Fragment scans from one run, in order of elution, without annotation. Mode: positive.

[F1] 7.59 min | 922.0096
BEGIN PEAKS
191.0984=7
229.1232=7
231.2120=7
299.0606=29
301.0562=7
355.0701=36
356.0779=10
359.0234=7
360.0242=12
371.0900=12
373.0747=11
423.2809=8
429.0888=7
922.0071=100
END PEAKS

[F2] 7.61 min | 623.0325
BEGIN PEAKS
289.9428=7
331.9526=12
351.9586=10
393.9702=23
413.9766=14
415.9706=13
455.9866=20
457.9861=6
475.9936=26
477.9893=37
540.0067=100
541.0080=13
558.0179=32
623.0330=94
END PEAKS

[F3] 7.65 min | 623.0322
BEGIN PEAKS
289.9403=7
331.9543=12
351.9595=9
393.9701=23
413.9753=15
415.9712=13
455.9878=20
457.9828=5
475.9923=21
477.9895=44
540.0061=100
541.0112=13
558.0166=32
623.0325=93
END PEAKS

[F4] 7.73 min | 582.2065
BEGIN PEAKS
167.0529=38
223.0620=55
224.0618=12
225.0424=37
239.0935=16
281.0478=11
285.0089=26
299.0609=100
300.0616=40
301.0580=29
344.9750=13
345.9801=13
355.0685=55
356.0690=21
END PEAKS

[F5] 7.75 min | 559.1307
BEGIN PEAKS
223.0627=9
224.0620=6
225.0419=15
226.0436=7
227.0379=10
285.0090=7
286.0088=5
287.0046=8
299.0605=8
300.0609=6
301.0585=14
357.0667=12
358.0677=5
559.1318=100
END PEAKS

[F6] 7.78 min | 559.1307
BEGIN PEAKS
223.0592=10
225.0448=19
226.0454=9
227.0405=15
285.0108=15
286.0046=10
287.0033=11
299.0652=18
300.0587=11
301.0547=18
305.0179=8
357.0657=12
358.0724=8
559.1314=100
END PEAKS

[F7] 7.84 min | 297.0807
BEGIN PEAKS
225.0412=36
226.0424=6
227.0189=6
247.0115=5
248.9891=4
265.0190=15
266.9977=50
267.9974=14
268.9955=6
281.0491=20
282.0493=5
283.0287=100
284.0302=26
285.0257=16
END PEAKS

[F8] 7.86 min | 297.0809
BEGIN PEAKS
225.0404=33
226.0436=6
227.0211=5
248.9891=5
265.0182=15
266.0197=5
266.9966=55
267.9985=10
268.9963=8
281.0501=18
282.0505=7
283.0290=100
284.0293=26
285.0260=13
END PEAKS

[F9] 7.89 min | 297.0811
BEGIN PEAKS
95.0846=13
187.0970=11
225.0397=44
226.0513=13
247.0125=12
248.9844=18
265.0200=35
266.0184=17
266.9978=81
267.9974=20
281.0518=34
283.0288=100
284.0302=21
285.0186=16
END PEAKS

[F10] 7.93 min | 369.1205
BEGIN PEAKS
147.0606=5
149.0386=15
167.0526=100
168.0541=17
169.0508=9
225.0395=7
266.9979=10
267.9928=4
281.0473=13
283.0266=26
285.0068=13
299.0603=68
300.0606=20
301.0638=4
END PEAKS

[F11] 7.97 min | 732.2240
BEGIN PEAKS
167.0522=9
184.0724=100
223.0623=40
225.0636=9
285.0137=8
299.0572=23
355.0684=73
356.0768=14
357.0647=12
371.1054=12
373.0811=12
402.0535=8
429.0873=12
729.5318=8
END PEAKS

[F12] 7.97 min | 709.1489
BEGIN PEAKS
223.0609=8
224.0652=4
225.0504=5
227.0417=3
287.0098=3
299.0634=9
301.0610=6
355.0674=8
356.0734=9
357.0689=10
358.0671=4
361.0210=5
431.0870=3
709.1480=100
END PEAKS

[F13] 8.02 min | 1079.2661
BEGIN PEAKS
299.0567=9
300.0629=9
301.0569=9
355.0704=16
356.0674=12
357.0656=14
371.0984=12
372.1025=12
373.0970=22
374.0916=9
430.0810=10
447.1211=9
1077.2633=78
1079.2646=100
END PEAKS

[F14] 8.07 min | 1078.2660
BEGIN PEAKS
299.0584=26
301.0541=14
355.0681=61
356.0724=46
357.0682=41
359.0240=29
360.0263=20
371.0991=31
372.0990=18
373.0971=27
429.0866=22
430.0862=15
431.0808=16
1078.2637=100
END PEAKS

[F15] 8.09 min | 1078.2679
BEGIN PEAKS
299.0614=26
300.0588=21
355.0703=64
356.0716=44
357.0652=29
359.0285=26
360.0295=17
361.0257=25
371.1023=39
372.0999=21
373.0922=20
430.0872=20
431.0871=17
1078.2626=100
END PEAKS

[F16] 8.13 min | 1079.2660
BEGIN PEAKS
299.0610=13
300.0640=18
301.0592=15
355.0706=23
356.0692=21
357.0670=22
359.0282=21
361.0261=18
371.0956=21
373.0893=17
431.0869=17
433.0880=12
1077.2661=100
1079.2720=96
END PEAKS

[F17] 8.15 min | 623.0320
BEGIN PEAKS
289.9431=7
331.9532=13
351.9596=8
393.9695=24
413.9761=18
415.9717=15
455.9863=21
457.9818=6
475.9931=23
477.9878=40
540.0048=100
541.0080=11
558.0154=32
623.0304=85
END PEAKS

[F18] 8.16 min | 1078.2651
BEGIN PEAKS
223.0629=22
299.0587=43
300.0620=22
355.0685=82
356.0683=49
357.0662=28
359.0309=25
361.0230=24
371.1034=40
372.1013=30
373.1005=29
429.0878=26
430.0910=23
1078.2639=100
END PEAKS

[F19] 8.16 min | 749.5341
BEGIN PEAKS
109.1002=12
111.1167=8
132.1011=7
155.0141=9
195.0005=33
239.2368=18
265.2534=22
313.2737=11
339.2924=11
344.9764=8
575.5087=14
577.5198=100
578.5256=53
579.5306=15
END PEAKS

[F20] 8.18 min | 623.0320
BEGIN PEAKS
289.9419=7
331.9512=12
351.9590=8
393.9700=26
413.9769=15
415.9728=14
455.9867=23
457.9824=7
475.9940=22
477.9894=38
540.0062=100
541.0090=14
558.0167=34
623.0325=84
END PEAKS

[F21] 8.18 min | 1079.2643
BEGIN PEAKS
299.0620=11
301.0553=14
355.0706=27
356.0693=28
357.0667=20
358.0668=12
359.0372=13
361.0271=24
371.0995=15
372.1018=11
373.0947=19
375.0855=12
1077.2673=100
1079.2607=87
END PEAKS

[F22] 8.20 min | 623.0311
BEGIN PEAKS
289.9420=8
331.9531=11
351.9594=9
393.9702=24
413.9761=17
415.9719=15
455.9873=22
457.9821=6
475.9927=22
477.9883=38
540.0056=100
541.0072=11
558.0162=33
623.0319=89
END PEAKS

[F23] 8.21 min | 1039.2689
BEGIN PEAKS
167.0538=52
221.0844=16
225.0425=48
239.0942=100
240.0997=30
299.0608=88
300.0622=16
355.0715=87
356.0728=17
357.0630=25
359.0296=57
360.0343=17
415.0284=20
429.0867=23
END PEAKS

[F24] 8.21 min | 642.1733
BEGIN PEAKS
101.0676=8
153.0026=8
155.0162=23
171.0103=100
172.0060=6
173.0144=7
183.0480=7
189.0260=7
283.2531=14
319.0934=7
342.3200=7
391.3059=36
393.2933=7
476.0002=7
END PEAKS

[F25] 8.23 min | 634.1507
BEGIN PEAKS
223.0618=5
224.0626=5
225.0570=5
287.0053=5
299.0614=4
300.0616=4
301.0582=7
355.0691=3
356.0692=6
357.0665=10
358.0669=8
359.0655=4
361.0240=4
634.1501=100
END PEAKS

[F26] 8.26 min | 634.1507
BEGIN PEAKS
167.0536=11
223.0616=12
224.0643=9
225.0565=15
287.0046=10
299.0594=11
300.0636=12
301.0576=15
355.0670=10
356.0674=8
357.0677=19
358.0663=19
359.0659=9
634.1497=100
END PEAKS

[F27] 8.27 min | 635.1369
BEGIN PEAKS
167.0576=11
168.0577=3
169.0488=4
224.0647=2
225.0550=3
227.0381=3
283.0338=2
287.0088=2
299.0544=2
301.0560=5
357.0680=4
420.9844=3
633.1520=100
635.1406=67
END PEAKS

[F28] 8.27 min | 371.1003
BEGIN PEAKS
169.0313=11
176.0652=10
250.9730=7
266.9955=12
268.9771=28
281.0489=11
283.0290=8
285.0097=100
286.0092=25
299.0600=62
300.0665=9
301.0467=10
303.0220=15
355.0695=8
END PEAKS

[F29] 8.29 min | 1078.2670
BEGIN PEAKS
299.0611=32
355.0682=59
356.0677=45
357.0689=44
359.0278=18
360.0325=16
361.0231=16
371.1009=23
372.0997=20
373.0929=23
429.0872=22
430.0850=16
431.0885=18
1078.2590=100
END PEAKS

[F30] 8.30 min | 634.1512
BEGIN PEAKS
167.0546=15
224.0628=9
225.0402=11
227.0412=15
285.0091=9
286.0087=10
301.0595=11
303.0533=10
356.0634=10
357.0637=25
358.0706=13
359.0581=11
361.0382=12
634.1500=100
END PEAKS

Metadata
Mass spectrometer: maXis
Study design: A laboratory Atta texana fungus garden fed maple leaves was deconstructed into maple leaves, four fungus garden layers (A to D, top to bottom) and three trash locations (top, middle, bottom). Extracts were profiled by LC-MS/MS to map how molecules change as plant material passes through the garden.
Run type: blank
Method: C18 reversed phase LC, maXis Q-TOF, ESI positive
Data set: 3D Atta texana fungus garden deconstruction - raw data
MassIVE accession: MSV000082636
